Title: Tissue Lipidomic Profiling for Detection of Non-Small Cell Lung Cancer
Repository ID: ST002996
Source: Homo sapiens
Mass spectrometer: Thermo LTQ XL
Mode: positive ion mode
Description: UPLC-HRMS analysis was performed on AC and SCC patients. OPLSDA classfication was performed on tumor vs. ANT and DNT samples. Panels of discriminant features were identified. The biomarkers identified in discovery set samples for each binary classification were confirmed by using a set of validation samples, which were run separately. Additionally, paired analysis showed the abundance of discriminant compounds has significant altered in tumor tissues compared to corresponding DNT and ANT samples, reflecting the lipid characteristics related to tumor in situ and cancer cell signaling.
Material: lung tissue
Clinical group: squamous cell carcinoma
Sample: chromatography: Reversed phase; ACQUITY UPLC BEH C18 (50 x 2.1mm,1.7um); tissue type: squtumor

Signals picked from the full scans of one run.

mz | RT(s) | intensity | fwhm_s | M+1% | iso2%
677.5511 | 889 | 1.1e6 | 6 | - | -
941.8051 | 889 | 8.1e5 | 8 | - | -
672.5953 | 891 | 4.1e6 | 7 | 46 | -
777.6034 | 891 | 3.9e6 | 8 | 51 | -
443.4206 | 891 | 2.5e6 | 35 | 33 | -
967.8214 | 891 | 2.0e6 | 10 | 62 | -
866.7791 | 891 | 1.8e6 | 15 | 55 | -
205.0683 | 891 | 1.6e6 | 13 | - | -
655.5673 | 891 | 1.6e6 | 10 | 52 | -
381.0792 | 891 | 1.5e6 | 22 | - | -
890.7798 | 891 | 1.2e6 | 35 | 74 | -
1170.8515 | 891 | 7.7e5 | 6 | - | -
1044.8139 | 891 | 7.1e5 | 6 | - | -
707.6812 | 891 | 6.2e5 | 6 | - | -
1034.8148 | 892 | 3.1e6 | 14 | 75 | -
780.5531 | 892 | 2.0e6 | 13 | 55 | -
841.7147 | 892 | 1.8e6 | 33 | - | -
1061.8268 | 892 | 1.8e6 | 15 | 58 | -
800.7120 | 892 | 1.3e6 | 13 | - | -
911.7648 | 892 | 1.3e6 | 10 | - | -
840.7075 | 892 | 1.2e6 | 13 | - | -
793.5782 | 892 | 1.0e6 | 5 | - | -
1018.7854 | 892 | 9.2e5 | 9 | 92 | -
690.6747 | 892 | 6.6e5 | 7 | - | -
694.4957 | 892 | 6.6e5 | 12 | - | -
708.5111 | 892 | 6.0e5 | 17 | - | -
884.7442 | 893 | 6.4e6 | 13 | 52 | -
597.4875 | 893 | 3.4e6 | 20 | 53 | -
973.7252 | 893 | 2.9e6 | 8 | 50 | -
984.8018 | 893 | 2.7e6 | 9 | 62 | -
914.7529 | 893 | 1.8e6 | 9 | 65 | -
1051.8422 | 893 | 1.3e6 | 9 | 74 | -
999.7402 | 893 | 7.9e5 | 9 | - | -
756.5532 | 893 | 7.8e5 | 8 | - | -
1027.8403 | 894 | 1.5e6 | 9 | 81 | -
888.7378 | 894 | 1.3e6 | 17 | - | -
1001.8245 | 894 | 1.2e6 | 5 | - | -
311.3137 | 894 | 8.0e5 | 36 | - | -
275.2776 | 894 | 7.5e5 | 12 | - | -
442.4002 | 895 | 6.7e6 | 27 | 26 | -
907.7282 | 895 | 5.3e6 | 9 | - | -
399.2528 | 895 | 4.8e6 | 8 | 28 | -
452.3215 | 895 | 4.3e6 | 50 | 28 | -
1010.8136 | 895 | 4.3e6 | 10 | 79 | -
509.3627 | 895 | 4.0e6 | 8 | 37 | -
455.3153 | 895 | 3.9e6 | 7 | 32 | -
948.7811 | 895 | 3.3e6 | 7 | 66 | -
659.5028 | 895 | 2.7e6 | 8 | 61 | -
327.3044 | 895 | 2.6e6 | 7 | - | -
387.2525 | 895 | 2.3e6 | 6 | 36 | -
409.3827 | 895 | 2.2e6 | 8 | - | -
163.1480 | 895 | 1.6e6 | 8 | - | -
507.3469 | 895 | 1.5e6 | 9 | - | -
251.1275 | 895 | 1.4e6 | 8 | - | -
463.4294 | 895 | 1.4e6 | 8 | - | -
245.2263 | 895 | 1.3e6 | 10 | - | -
169.0859 | 895 | 1.2e6 | 6 | - | -
205.0859 | 895 | 1.2e6 | 15 | - | -
231.2107 | 895 | 1.0e6 | 7 | - | -
161.1324 | 895 | 9.9e5 | 9 | - | -
495.3471 | 895 | 9.6e5 | 6 | - | -
146.1651 | 895 | 9.4e5 | 39 | - | -
427.2844 | 895 | 8.6e5 | 7 | - | -
100.1817 | 895 | 8.4e5 | 5 | - | -
1108.8479 | 895 | 8.3e5 | 14 | - | -
779.6937 | 895 | 7.6e5 | 16 | - | -
521.3627 | 895 | 7.5e5 | 6 | - | -
764.5683 | 895 | 7.4e5 | 12 | - | -
720.5529 | 895 | 6.1e5 | 25 | - | -
535.3780 | 896 | 6.9e6 | 8 | 35 | -
924.7468 | 896 | 6.7e6 | 8 | 37 | -
467.3154 | 896 | 6.3e6 | 8 | 35 | -
908.7471 | 896 | 6.3e6 | 9 | 67 | -
603.4404 | 896 | 6.1e6 | 8 | 54 | -
102.0918 | 896 | 5.9e6 | 113 | - | -
713.5497 | 896 | 5.7e6 | 8 | 49 | -
781.6124 | 896 | 5.7e6 | 7 | 53 | 22
671.5026 | 896 | 5.2e6 | 8 | 65 | -
645.4875 | 896 | 4.4e6 | 8 | 53 | 25
577.4251 | 896 | 4.0e6 | 8 | 45 | -
441.2999 | 896 | 3.8e6 | 8 | 31 | -
523.3781 | 896 | 3.5e6 | 7 | 36 | -
182.0573 | 896 | 3.5e6 | 7 | - | -
237.1119 | 896 | 3.4e6 | 8 | - | -
102.1282 | 896 | 3.4e6 | 51 | - | -
591.4407 | 896 | 3.2e6 | 8 | 54 | -
739.5665 | 896 | 2.8e6 | 8 | 49 | -
331.1901 | 896 | 2.7e6 | 7 | - | -
154.0624 | 896 | 2.5e6 | 7 | - | -
727.5658 | 896 | 2.5e6 | 8 | 61 | -
984.7570 | 896 | 2.4e6 | 8 | - | -
985.7619 | 896 | 2.4e6 | 7 | 34 | -
373.2371 | 896 | 2.3e6 | 8 | - | -
395.3670 | 896 | 2.3e6 | 9 | 36 | -
149.1324 | 896 | 1.9e6 | 8 | - | -
177.1637 | 896 | 1.7e6 | 8 | - | -
643.4720 | 896 | 1.6e6 | 8 | - | -
191.1792 | 896 | 1.5e6 | 7 | - | -
319.1902 | 896 | 1.4e6 | 7 | - | -
575.4092 | 896 | 1.4e6 | 7 | - | -
220.1763 | 896 | 1.4e6 | 7 | - | -
549.3939 | 896 | 1.4e6 | 6 | - | -
217.1950 | 896 | 1.3e6 | 7 | - | -
667.6189 | 896 | 1.3e6 | 11 | - | -
191.0702 | 896 | 1.3e6 | 12 | - | -
481.3310 | 896 | 1.3e6 | 6 | - | -
752.6755 | 896 | 1.2e6 | 16 | - | -
313.2888 | 896 | 1.2e6 | 6 | - | -
341.3201 | 896 | 1.2e6 | 6 | - | -
124.0871 | 896 | 1.2e6 | 43 | - | -
685.5184 | 896 | 1.2e6 | 5 | - | -
109.1015 | 896 | 1.1e6 | 10 | - | -
133.1012 | 896 | 1.0e6 | 9 | - | -
881.6307 | 896 | 1.0e6 | 8 | - | -
439.2844 | 896 | 9.6e5 | 9 | - | -
102.4147 | 896 | 9.5e5 | 7 | - | -
808.6283 | 896 | 9.5e5 | 8 | - | -
175.1481 | 896 | 9.1e5 | 9 | - | -
220.4270 | 896 | 8.9e5 | 5 | - | -
151.0753 | 896 | 8.9e5 | 9 | - | -
428.3848 | 896 | 8.7e5 | 31 | - | -
102.5261 | 896 | 8.7e5 | 7 | - | -
273.2575 | 896 | 8.7e5 | 6 | - | -
617.4562 | 896 | 8.7e5 | 7 | - | -
139.0389 | 896 | 8.4e5 | 6 | - | -
589.4252 | 896 | 8.3e5 | 6 | - | -
102.5280 | 896 | 7.6e5 | 5 | - | -
114.0665 | 896 | 7.5e5 | 42 | - | -
1053.8535 | 896 | 6.4e5 | 12 | - | -
892.7378 | 898 | 3.4e6 | 14 | 72 | -
995.3308 | 898 | 2.4e6 | 5 | 85 | 44
994.3301 | 898 | 2.1e6 | 7 | - | -
259.2420 | 898 | 1.7e6 | 9 | - | -
767.5987 | 898 | 1.6e6 | 6 | - | -
263.1277 | 898 | 1.5e6 | 9 | - | -
681.6916 | 898 | 1.2e6 | 19 | - | -
203.1794 | 898 | 1.1e6 | 11 | - | -
147.1167 | 898 | 1.0e6 | 6 | - | -
699.5342 | 898 | 9.9e5 | 5 | - | -
631.4723 | 898 | 9.8e5 | 8 | - | -
145.1012 | 898 | 8.7e5 | 12 | - | -
807.6278 | 898 | 8.6e5 | 5 | - | -
205.1951 | 898 | 8.3e5 | 7 | - | -
750.5438 | 898 | 8.2e5 | 8 | - | -
849.6753 | 898 | 8.1e5 | 7 | - | -
159.1168 | 898 | 7.7e5 | 11 | - | -
118.0653 | 898 | 7.4e5 | 28 | - | -
330.3366 | 898 | 7.1e5 | 50 | - | -
209.0809 | 898 | 6.9e5 | 35 | - | -
1128.3155 | 899 | 5.8e6 | 6 | 105 | -
886.7588 | 899 | 2.1e6 | 15 | 55 | -
949.7274 | 899 | 2.0e6 | 6 | - | -
724.5279 | 899 | 1.1e6 | 7 | - | -
778.6906 | 899 | 9.3e5 | 27 | - | -
631.5657 | 899 | 9.2e5 | 42 | - | -
649.5185 | 899 | 9.1e5 | 21 | - | -
271.2267 | 899 | 6.1e5 | 32 | - | -
994.7842 | 900 | 5.6e6 | 14 | 68 | -
605.5501 | 900 | 5.6e6 | 16 | 43 | -
1020.7995 | 900 | 4.5e6 | 7 | 84 | -
729.6359 | 900 | 3.6e6 | 7 | 41 | -
755.6515 | 900 | 3.3e6 | 5 | 49 | -
1032.8215 | 900 | 3.0e6 | 8 | 55 | -
764.5571 | 900 | 1.7e6 | 9 | - | -
724.7161 | 900 | 1.5e6 | 16 | 60 | -
821.6643 | 900 | 6.7e5 | 12 | - | -
1058.8360 | 901 | 3.6e6 | 9 | 57 | 34
451.4143 | 901 | 1.9e6 | 8 | - | -
692.6909 | 901 | 1.6e6 | 8 | 50 | -
860.7425 | 901 | 1.6e6 | 14 | - | -
715.6590 | 901 | 1.0e6 | 8 | 71 | -
745.6102 | 901 | 9.9e5 | 7 | - | -
674.6801 | 901 | 9.8e5 | 6 | - | -
1045.8275 | 901 | 8.8e5 | 20 | - | -
740.7113 | 901 | 8.2e5 | 28 | - | -
775.6994 | 901 | 6.8e5 | 11 | - | -
918.7537 | 902 | 7.8e6 | 15 | 71 | -
842.7238 | 902 | 5.9e6 | 14 | - | -
776.7119 | 902 | 2.8e6 | 12 | 72 | -
684.6504 | 902 | 2.4e6 | 8 | 66 | -
689.6436 | 902 | 2.1e6 | 8 | 39 | -
1006.8199 | 902 | 1.3e6 | 13 | 57 | -
579.5350 | 902 | 1.1e6 | 13 | - | -
687.6151 | 902 | 8.1e5 | 5 | - | -
698.6656 | 903 | 2.5e6 | 8 | 54 | -
617.5133 | 903 | 2.1e6 | 22 | 49 | -
340.2928 | 903 | 1.1e6 | 15 | - | -
850.4987 | 903 | 1.1e6 | 14 | - | -
103.1957 | 903 | 9.9e5 | 9 | - | -
1018.8203 | 903 | 9.4e5 | 11 | 78 | -
694.6117 | 903 | 9.1e5 | 8 | - | -
830.6973 | 903 | 5.0e5 | 11 | - | -
310.3102 | 905 | 4.2e6 | 29 | - | -
429.3726 | 905 | 1.5e6 | 48 | - | -
425.3987 | 905 | 1.1e6 | 9 | - | -
718.5379 | 905 | 8.2e5 | 14 | - | -
100.3051 | 905 | 6.0e5 | 9 | - | -
103.3072 | 905 | 5.8e5 | 9 | - | -
833.4725 | 905 | 5.6e5 | 11 | - | -
149.8735 | 905 | 5.1e5 | 7 | - | -
